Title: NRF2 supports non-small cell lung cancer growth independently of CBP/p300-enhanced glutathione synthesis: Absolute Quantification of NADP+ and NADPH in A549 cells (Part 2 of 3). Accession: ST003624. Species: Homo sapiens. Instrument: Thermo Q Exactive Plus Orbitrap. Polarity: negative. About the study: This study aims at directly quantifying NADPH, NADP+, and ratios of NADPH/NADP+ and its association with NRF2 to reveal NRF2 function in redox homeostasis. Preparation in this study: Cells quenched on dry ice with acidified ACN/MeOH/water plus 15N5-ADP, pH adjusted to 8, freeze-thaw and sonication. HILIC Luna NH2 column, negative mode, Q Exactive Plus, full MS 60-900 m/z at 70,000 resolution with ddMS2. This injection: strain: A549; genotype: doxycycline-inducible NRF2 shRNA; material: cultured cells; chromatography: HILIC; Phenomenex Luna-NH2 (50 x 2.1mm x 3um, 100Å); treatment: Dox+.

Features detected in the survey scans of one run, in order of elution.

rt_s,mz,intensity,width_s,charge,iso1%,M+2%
297,96.970,3.2e5,6,1,3,-
299,68.996,1.0e5,14,-,-,-
299,60.017,1.7e6,1,-,-,-
299,94.981,1.1e6,5,-,-,-
299,82.954,2.1e5,2,-,-,-
300,132.982,3.8e5,4,-,-,-
300,142.021,1.5e6,2,-,-,-
300,76.970,3.2e5,3,-,-,-
301,78.959,3.4e5,3,-,-,-
301,175.043,1.1e6,7,-,-,-
301,174.955,8.9e5,34,-,-,-
301,172.950,9.8e4,15,-,-,-
301,172.951,9.7e4,14,-,-,-
302,156.944,1.2e6,5,-,-,-
302,82.954,2.2e5,7,-,-,-
302,154.942,1.2e5,9,-,-,-
302,442.017,2.1e5,5,1,10,-
303,76.970,3.2e5,4,-,-,-
303,154.942,1.3e5,8,-,-,-
304,96.970,2.9e5,3,-,-,-
304,127.002,1.9e6,2,-,-,-
304,175.043,1.1e6,2,-,-,-
304,83.025,2.0e5,43,-,-,-
304,78.959,4.0e5,3,-,-,-
306,175.043,1.1e6,1,-,-,-
306,73.030,4.3e5,10,-,-,-
306,96.970,3.1e5,13,-,-,-
306,503.960,2.0e5,6,1,10,-
306,289.469,1.9e5,6,-,-,-
306,481.978,1.1e6,6,1,11,-
306,225.004,1.7e5,5,1,11,-
307,155.947,1.9e6,11,-,-,-
307,156.944,1.2e6,4,-,-,-
307,132.982,4.1e5,8,-,-,-
307,78.959,3.8e5,1,-,-,-
307,127.002,1.9e6,3,-,-,-
307,94.981,1.1e6,4,-,-,-
307,175.043,1.0e6,2,-,-,-
307,76.970,3.0e5,3,-,-,-
308,76.970,2.9e5,4,-,-,-
